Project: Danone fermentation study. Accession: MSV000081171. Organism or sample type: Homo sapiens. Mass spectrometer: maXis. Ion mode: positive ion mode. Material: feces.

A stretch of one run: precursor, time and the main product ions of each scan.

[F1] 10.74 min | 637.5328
81.031 10%
158.962 6%
188.905 7%
204.116 6%
234.835 8%
244.166 6%
273.191 7%
283.257 9%
284.270 18%
293.197 6%
311.204 8%
312.308 8%
325.165 8%
327.195 8%
328.164 6%
329.208 14%
365.141 9%
427.265 6%
521.407 6%
535.526 10%
537.460 7%
557.188 7%
621.427 9%
634.388 9%
635.435 15%
635.508 11%
635.546 18%
637.540 100%

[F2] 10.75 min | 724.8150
81.031 6%
87.043 20%
117.089 7%
157.118 4%
175.131 6%
200.120 4%
229.140 4%
283.261 12%
284.268 8%
295.855 5%
679.455 4%
685.434 37%
686.432 12%
721.464 4%
721.508 5%
721.566 7%
721.633 9%
721.847 5%
722.528 4%
722.609 4%
722.643 5%
723.164 20%
724.812 100%

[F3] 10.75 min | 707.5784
117.090 5%
157.122 6%
175.131 5%
186.126 5%
247.826 9%
305.872 11%
365.134 62%
366.136 21%
389.246 6%
409.265 4%
409.773 5%
438.285 7%
447.293 7%
467.814 9%
468.310 4%
505.325 4%
563.378 4%
621.427 4%
622.423 4%
679.451 8%
680.461 5%
700.957 4%
704.472 8%
705.166 4%
705.474 16%
705.580 4%
705.796 17%
707.576 100%

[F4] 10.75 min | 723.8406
81.030 25%
87.042 63%
117.091 17%
175.134 22%
203.127 16%
229.142 17%
244.164 21%
273.185 12%
283.262 99%
284.269 25%
417.246 14%
437.300 16%
554.373 13%
663.455 14%
685.434 100%
686.435 51%
720.463 25%
720.628 64%
721.496 31%
721.634 46%
721.865 14%
722.176 12%
723.834 67%

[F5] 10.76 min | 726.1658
81.029 8%
87.043 12%
117.089 6%
186.125 6%
233.173 8%
267.177 7%
380.239 5%
447.286 9%
685.437 49%
686.444 25%
687.444 9%
706.136 7%
706.815 8%
709.477 6%
722.469 5%
723.162 21%
723.498 32%
723.594 9%
723.837 30%
724.099 6%
724.166 11%
724.510 10%
726.165 100%

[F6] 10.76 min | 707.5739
117.092 5%
186.127 4%
267.181 4%
305.877 4%
325.211 3%
363.918 4%
365.133 61%
366.139 10%
380.245 4%
409.271 5%
438.293 4%
467.308 5%
496.324 4%
554.867 4%
621.413 8%
661.451 4%
680.482 4%
704.472 8%
704.833 7%
705.156 5%
705.425 7%
705.467 15%
705.528 5%
705.578 5%
705.693 5%
705.800 7%
706.042 5%
707.578 100%

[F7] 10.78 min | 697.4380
87.042 13%
117.089 11%
215.147 11%
216.141 10%
233.078 81%
267.175 10%
313.196 10%
345.239 22%
387.235 10%
389.248 20%
394.019 10%
397.383 10%
413.266 19%
438.278 14%
447.294 14%
505.327 14%
559.507 10%
560.521 10%
629.452 100%
630.455 35%
631.453 10%
670.796 10%
694.502 10%
694.557 19%
695.476 12%
695.543 15%
695.570 14%
697.440 54%

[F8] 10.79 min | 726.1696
81.029 4%
87.043 5%
99.082 7%
117.091 9%
175.134 4%
286.863 5%
305.874 4%
325.226 4%
383.255 4%
438.293 4%
621.426 3%
679.461 4%
685.435 25%
686.438 10%
706.498 7%
722.535 5%
723.161 13%
723.501 15%
723.583 4%
723.838 18%
724.177 21%
724.311 4%
724.505 15%
726.171 100%

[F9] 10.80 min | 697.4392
100.912 14%
175.136 19%
233.075 100%
233.171 14%
233.192 14%
234.077 22%
309.278 44%
329.254 13%
337.100 16%
363.916 13%
381.116 12%
385.243 14%
387.243 13%
417.260 14%
477.330 13%
559.527 21%
563.369 14%
629.454 97%
630.456 29%
694.560 22%
694.601 12%
694.983 31%
695.218 20%
695.469 19%
695.528 20%
695.590 20%
695.751 16%
697.435 49%

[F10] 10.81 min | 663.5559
117.089 9%
215.173 4%
229.135 6%
258.164 4%
310.286 4%
311.290 12%
313.200 4%
319.188 7%
320.182 4%
335.202 5%
353.190 6%
369.241 4%
385.321 5%
495.269 5%
585.172 4%
659.964 4%
660.516 4%
661.306 5%
661.379 5%
661.473 10%
661.531 13%
661.669 6%
661.784 12%
661.957 5%
663.549 100%

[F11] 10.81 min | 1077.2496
81.032 3%
81.071 3%
87.046 6%
99.086 2%
157.125 2%
173.115 2%
175.132 6%
448.287 3%
505.337 2%
737.521 4%
795.555 6%
830.794 2%
853.601 2%
1047.732 7%
1053.219 4%
1054.229 3%
1055.230 3%
1073.120 3%
1073.258 6%
1073.742 9%
1074.094 4%
1074.280 6%
1074.485 3%
1074.773 12%
1075.264 6%
1075.638 6%
1075.724 78%
1077.248 100%

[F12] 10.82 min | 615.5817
97.099 2%
117.092 2%
135.107 1%
203.134 1%
210.113 2%
222.983 2%
283.258 1%
303.169 2%
327.146 2%
327.227 4%
363.274 1%
376.960 2%
388.378 2%
401.233 2%
573.364 2%
598.432 2%
607.885 2%
610.890 2%
611.897 2%
612.387 6%
612.469 2%
612.496 2%
612.591 2%
612.921 6%
613.371 1%
613.425 4%
613.520 1%
615.583 100%

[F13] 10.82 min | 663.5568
101.069 3%
193.242 3%
206.143 3%
215.143 3%
237.048 3%
296.172 3%
299.324 4%
303.233 4%
308.199 3%
322.910 2%
325.207 3%
347.177 3%
365.147 5%
366.159 3%
443.341 3%
471.174 2%
495.259 4%
592.199 3%
607.395 4%
609.771 3%
640.428 3%
660.974 2%
661.336 4%
661.465 10%
661.538 4%
661.793 14%
661.938 4%
663.556 100%

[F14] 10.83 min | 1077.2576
115.078 2%
118.092 3%
227.129 2%
291.215 3%
331.207 3%
337.108 3%
475.283 4%
563.380 3%
706.834 2%
725.491 2%
726.169 3%
739.522 3%
802.879 2%
881.581 3%
995.696 2%
1025.420 3%
1028.721 3%
1052.757 3%
1053.221 4%
1073.235 6%
1073.282 6%
1073.760 8%
1074.025 2%
1074.285 12%
1074.753 15%
1075.269 8%
1075.732 55%
1077.253 100%

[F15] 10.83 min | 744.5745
101.068 9%
115.073 8%
147.040 6%
157.098 6%
164.927 6%
247.154 6%
273.187 7%
309.281 95%
310.287 17%
322.200 8%
455.302 9%
456.315 9%
676.589 100%
677.352 9%
677.593 39%
678.601 7%
698.562 10%
701.481 7%
725.161 10%
725.503 18%
725.832 36%
726.164 21%
741.470 13%
741.562 18%
741.607 10%
741.977 9%
742.528 11%
742.571 34%

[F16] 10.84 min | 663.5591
81.034 3%
175.111 2%
175.128 4%
226.953 4%
228.820 3%
255.154 2%
258.198 3%
283.244 3%
285.286 2%
309.273 2%
319.183 3%
337.116 3%
365.126 2%
387.300 3%
460.961 2%
467.666 2%
495.262 5%
551.319 3%
583.400 2%
599.445 3%
661.474 5%
661.530 8%
661.573 4%
661.803 4%
662.054 2%
663.554 100%

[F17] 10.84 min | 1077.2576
87.039 2%
175.131 2%
186.111 1%
200.961 1%
215.148 1%
233.166 2%
389.245 2%
447.295 3%
505.339 1%
563.382 1%
621.423 2%
737.503 1%
792.775 1%
795.563 2%
796.541 2%
870.150 2%
1027.730 2%
1048.224 2%
1052.746 2%
1053.733 2%
1073.243 2%
1073.745 2%
1074.276 6%
1074.777 13%
1075.018 1%
1075.289 4%
1075.728 25%
1077.253 100%

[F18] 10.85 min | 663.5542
81.029 3%
87.045 6%
135.119 2%
186.125 4%
200.121 2%
233.176 3%
241.153 2%
273.185 2%
299.307 2%
319.183 3%
331.055 2%
365.133 4%
366.152 5%
551.355 3%
608.394 4%
641.933 3%
643.442 3%
660.535 5%
661.456 8%
661.547 9%
663.552 100%

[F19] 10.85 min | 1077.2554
81.031 2%
87.044 5%
371.242 2%
429.285 2%
621.426 3%
679.458 3%
689.459 2%
737.516 3%
738.508 2%
803.086 2%
853.594 2%
911.618 2%
930.389 2%
969.670 2%
1038.023 2%
1039.230 2%
1052.731 3%
1053.709 2%
1073.231 5%
1073.728 4%
1074.022 2%
1074.275 18%
1074.775 13%
1075.291 3%
1075.476 3%
1075.632 2%
1075.733 23%
1077.251 100%

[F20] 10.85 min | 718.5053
81.030 25%
87.046 19%
99.079 28%
117.090 44%
157.103 22%
157.121 15%
159.141 17%
166.123 15%
175.133 30%
247.832 15%
253.169 14%
267.180 20%
283.263 100%
313.194 15%
331.224 16%
389.251 21%
409.264 23%
438.284 30%
447.294 20%
467.309 30%
496.323 16%
496.834 14%
525.349 19%
621.420 33%
641.433 16%
680.458 19%
715.548 23%
715.816 25%

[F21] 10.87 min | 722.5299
99.079 44%
101.097 42%
117.090 75%
175.133 42%
186.124 41%
215.143 47%
244.161 40%
247.831 45%
267.173 41%
283.261 83%
325.219 58%
363.910 36%
380.242 37%
409.272 49%
438.784 53%
447.293 65%
496.334 45%
505.332 100%
563.378 50%
621.420 68%
685.436 97%
719.571 37%
720.632 76%

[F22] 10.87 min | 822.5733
87.044 5%
292.866 4%
365.131 5%
389.253 7%
423.264 5%
439.274 4%
441.306 6%
496.329 5%
533.331 5%
583.946 4%
680.461 4%
802.896 5%
803.203 6%
803.549 7%
806.887 5%
807.201 5%
818.892 5%
818.936 5%
819.580 10%
819.626 9%
819.895 8%
820.219 11%
820.578 27%
820.649 7%
820.905 20%
821.000 4%
821.048 10%
822.562 100%

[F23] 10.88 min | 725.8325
99.080 1%
117.090 3%
157.125 2%
175.133 2%
186.125 2%
215.142 2%
233.174 2%
244.161 2%
247.831 2%
273.183 2%
305.870 2%
325.217 2%
409.270 2%
447.291 2%
467.310 2%
621.417 1%
679.456 2%
680.466 1%
685.439 5%
686.441 2%
718.169 2%
718.506 2%
718.845 2%
723.165 2%
723.500 2%
723.846 5%
724.180 11%
725.831 100%

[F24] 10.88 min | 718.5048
87.043 23%
99.079 35%
101.093 23%
115.073 38%
117.088 27%
175.133 23%
228.822 23%
233.173 22%
247.831 30%
248.176 20%
283.261 100%
284.273 25%
305.870 35%
331.212 34%
380.245 22%
389.249 28%
438.291 43%
447.292 42%
467.305 28%
487.328 19%
496.321 21%
505.330 31%
554.369 20%
563.374 33%
583.885 23%
679.462 21%
680.478 19%
715.811 22%

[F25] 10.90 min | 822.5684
99.080 5%
244.161 6%
296.211 4%
563.388 5%
615.578 5%
661.447 6%
685.448 5%
725.417 4%
748.514 4%
751.607 4%
774.735 4%
777.468 5%
803.219 8%
803.533 5%
815.570 8%
818.898 6%
819.575 4%
819.905 5%
820.239 9%
820.347 4%
820.570 17%
820.636 10%
820.915 17%
821.053 5%
822.565 100%

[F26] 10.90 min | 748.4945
132.025 9%
309.277 33%
310.287 12%
321.199 9%
337.110 8%
347.180 7%
349.195 10%
511.416 8%
531.060 8%
615.575 17%
677.597 8%
724.806 10%
725.500 100%
725.836 92%
726.172 61%
726.503 29%
726.838 10%
727.175 15%
744.497 25%
744.659 9%
744.836 57%
745.174 49%
745.498 25%
745.577 33%
745.851 9%
746.584 16%
746.655 37%
746.872 9%

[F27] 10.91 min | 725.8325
81.031 1%
87.044 2%
99.080 2%
117.090 3%
175.134 2%
186.123 2%
215.143 1%
247.832 2%
267.174 2%
273.183 1%
305.873 2%
306.208 1%
383.269 2%
438.292 2%
447.296 2%
467.310 1%
496.331 2%
505.336 2%
525.350 2%
554.378 2%
612.410 2%
679.458 2%
685.432 4%
718.501 2%
723.503 2%
723.842 6%
724.180 10%
725.832 100%

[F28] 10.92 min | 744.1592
87.040 9%
97.104 9%
195.101 8%
197.098 8%
200.122 9%
233.172 11%
309.278 44%
310.280 12%
334.881 11%
337.097 8%
612.401 9%
676.575 34%
710.845 9%
725.497 50%
725.832 65%
726.173 32%
740.503 9%
740.595 20%
740.844 10%
740.931 9%
741.461 9%
741.504 21%
741.568 24%
741.774 9%
742.507 54%
744.162 100%

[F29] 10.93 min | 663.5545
81.032 2%
87.045 2%
101.070 2%
117.090 2%
157.118 1%
215.164 1%
219.171 1%
226.953 2%
233.177 1%
235.158 1%
251.048 2%
305.891 2%
311.267 2%
311.295 3%
337.098 3%
359.221 2%
383.143 2%
393.232 1%
496.309 2%
560.380 1%
622.531 1%
660.518 2%
661.368 3%
661.454 12%
661.515 2%
661.791 11%
661.952 2%
663.554 100%

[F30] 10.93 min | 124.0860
83.059 3%
84.042 3%
124.086 100%

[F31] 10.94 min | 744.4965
81.029 5%
87.044 12%
101.066 4%
258.163 4%
309.280 23%
319.226 4%
365.138 4%
724.808 5%
725.157 4%
725.488 27%
725.831 40%
726.173 20%
726.510 6%
726.843 7%
741.192 4%
741.521 5%
741.555 7%
741.607 4%
741.862 5%
742.012 6%
742.214 5%
742.508 19%
742.587 9%
742.731 4%
742.836 23%
744.495 100%

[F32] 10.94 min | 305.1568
90.978 2%
91.054 2%
135.003 2%
152.996 3%
206.151 3%
212.233 5%
213.238 2%
226.195 4%
234.880 2%
301.361 3%
303.142 5%
305.156 100%

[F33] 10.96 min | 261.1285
90.979 12%
135.086 5%
183.010 5%
239.014 5%
245.137 4%
261.127 100%

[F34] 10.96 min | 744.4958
81.031 6%
87.045 17%
200.122 6%
203.126 6%
309.284 13%
310.291 5%
316.210 7%
319.212 5%
365.136 5%
401.249 5%
648.955 5%
666.551 5%
684.943 5%
725.420 5%
725.498 28%
725.827 31%
726.169 27%
726.498 7%
726.849 7%
728.833 6%
741.189 10%
741.481 6%
741.536 7%
741.612 6%
742.510 21%
742.595 6%
742.831 22%
744.497 100%

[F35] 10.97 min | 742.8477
87.044 51%
163.150 17%
182.129 18%
200.118 22%
222.976 16%
276.843 22%
309.289 16%
315.202 16%
337.106 16%
401.229 41%
475.282 30%
676.618 19%
701.459 19%
725.488 23%
725.829 23%
739.462 18%
739.609 43%
740.164 23%
740.629 20%
742.846 100%

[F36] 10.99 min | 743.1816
87.044 63%
115.072 27%
117.093 25%
229.133 36%
277.218 22%
309.278 36%
349.214 23%
389.251 23%
402.231 21%
710.145 20%
725.489 44%
725.828 65%
739.589 20%
740.600 33%
740.852 31%
741.190 28%
741.503 37%
741.579 100%
743.179 72%

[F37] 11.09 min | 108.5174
77.004 9%
77.998 7%
87.003 100%
90.902 5%
95.013 16%
96.009 70%
98.014 22%
99.945 4%
105.037 8%

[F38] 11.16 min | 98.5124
74.934 4%
77.999 4%
82.997 6%
86.876 9%
87.004 100%
88.005 4%
89.004 5%
90.950 3%
93.002 3%
95.987 3%
96.008 50%
97.008 18%

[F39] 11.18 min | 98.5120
74.938 2%
78.000 3%
79.001 3%
80.976 4%
83.922 3%
86.926 3%
87.004 100%
88.001 8%
88.024 3%
90.945 11%
95.011 3%
96.009 46%
97.010 16%

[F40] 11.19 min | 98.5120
86.007 6%
87.004 83%
88.006 4%
90.949 4%
95.009 3%
96.009 100%
97.007 7%

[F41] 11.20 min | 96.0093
77.998 10%
83.986 6%
86.006 9%
87.003 33%
89.004 5%
94.015 6%
96.010 100%

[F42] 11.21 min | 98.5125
86.009 8%
87.005 82%
88.004 10%
90.932 2%
90.951 8%
96.009 100%
97.009 13%

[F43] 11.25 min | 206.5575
83.062 5%
84.959 6%
95.053 5%
105.034 100%
106.032 7%
108.970 4%
125.983 6%
142.949 3%
143.999 5%
148.079 6%
149.070 4%
149.089 6%
150.983 15%
151.989 4%
165.096 7%
165.911 5%
166.919 10%
167.014 5%
168.921 5%
179.002 4%
180.849 3%
180.998 5%
183.935 4%
184.934 7%
186.962 5%
195.084 7%
202.958 5%

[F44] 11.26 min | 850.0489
98.987 8%
149.052 6%
211.097 7%
246.935 8%
247.922 7%
261.013 7%
321.919 6%
359.957 7%
413.056 6%
543.963 6%
550.109 7%
563.966 11%
656.850 6%
675.970 8%
688.593 7%
690.255 7%
701.916 7%
707.617 6%
713.245 9%
716.549 6%
768.615 6%
788.760 7%
793.893 7%
797.699 8%
808.006 100%
809.002 19%
814.080 6%
850.050 25%

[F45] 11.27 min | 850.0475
149.059 9%
175.991 8%
232.908 6%
245.944 15%
386.132 7%
505.653 7%
523.963 6%
535.216 9%
543.961 8%
563.962 11%
596.281 7%
675.974 10%
704.418 7%
712.768 9%
740.860 6%
741.562 6%
747.037 6%
751.977 7%
753.448 7%
755.594 6%
755.775 8%
773.934 7%
779.514 6%
788.123 7%
808.004 100%
809.025 12%
819.013 6%
822.469 6%

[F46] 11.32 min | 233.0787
105.033 37%
113.965 8%
118.922 7%
152.893 6%
158.933 6%
162.905 7%
178.911 12%
188.926 9%
190.966 7%
191.933 11%
193.881 8%
193.928 20%
195.012 8%
204.911 11%
204.932 7%
208.936 5%
209.073 13%
209.948 12%
210.934 27%
211.938 53%
215.015 6%
216.858 8%
220.850 6%
227.961 5%
228.950 9%
233.076 100%

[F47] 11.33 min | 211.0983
102.968 5%
105.034 25%
113.967 7%
121.031 9%
123.044 7%
149.059 100%
150.061 7%
150.903 7%
152.905 5%
159.016 5%
159.969 13%
162.002 6%
162.902 4%
166.954 5%
170.912 21%
175.918 7%
176.967 6%
177.061 10%
180.905 6%
182.910 4%
183.148 5%
186.924 6%
187.898 4%
188.922 19%
188.955 8%
193.088 6%
193.927 20%
197.013 7%

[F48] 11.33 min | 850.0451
175.989 10%
318.917 6%
337.952 7%
348.977 7%
431.949 6%
451.946 9%
476.672 10%
515.966 6%
543.953 8%
554.057 9%
563.956 11%
583.973 7%
595.963 6%
618.674 7%
652.702 6%
655.975 12%
675.967 7%
675.999 9%
694.009 7%
716.447 7%
734.215 7%
766.373 10%
807.992 100%
809.022 8%
809.923 7%
814.320 12%
848.120 10%
850.051 18%

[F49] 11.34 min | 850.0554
125.066 9%
149.053 8%
164.961 6%
232.919 7%
245.931 8%
246.920 13%
304.923 10%
319.939 7%
411.938 7%
515.926 7%
675.364 8%
675.985 9%
686.880 7%
689.579 7%
717.628 8%
735.021 8%
739.650 7%
758.680 8%
767.612 7%
778.615 9%
779.380 7%
779.754 10%
787.529 8%
788.641 8%
807.929 11%
807.995 100%
808.985 12%
810.015 15%

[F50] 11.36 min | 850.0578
105.037 5%
149.059 5%
212.915 6%
234.968 6%
245.933 5%
247.934 5%
516.194 6%
543.975 9%
560.733 5%
563.967 5%
572.580 5%
583.987 10%
585.661 5%
590.534 5%
621.554 7%
640.273 8%
675.983 15%
681.635 8%
692.759 5%
730.886 6%
734.579 5%
735.892 5%
750.056 5%
771.638 7%
797.396 5%
807.666 6%
807.998 100%
809.005 11%

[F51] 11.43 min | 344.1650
78.099 3%
105.034 26%
149.054 2%
161.139 2%
163.024 3%
163.045 5%
163.075 100%
164.079 14%
165.067 3%
179.070 2%
276.896 3%
278.857 4%
283.028 3%
287.857 3%
296.868 3%
299.371 2%
300.875 2%
301.891 2%
306.896 3%
308.376 2%
318.904 5%
319.857 2%
320.395 3%
327.856 3%
338.870 2%
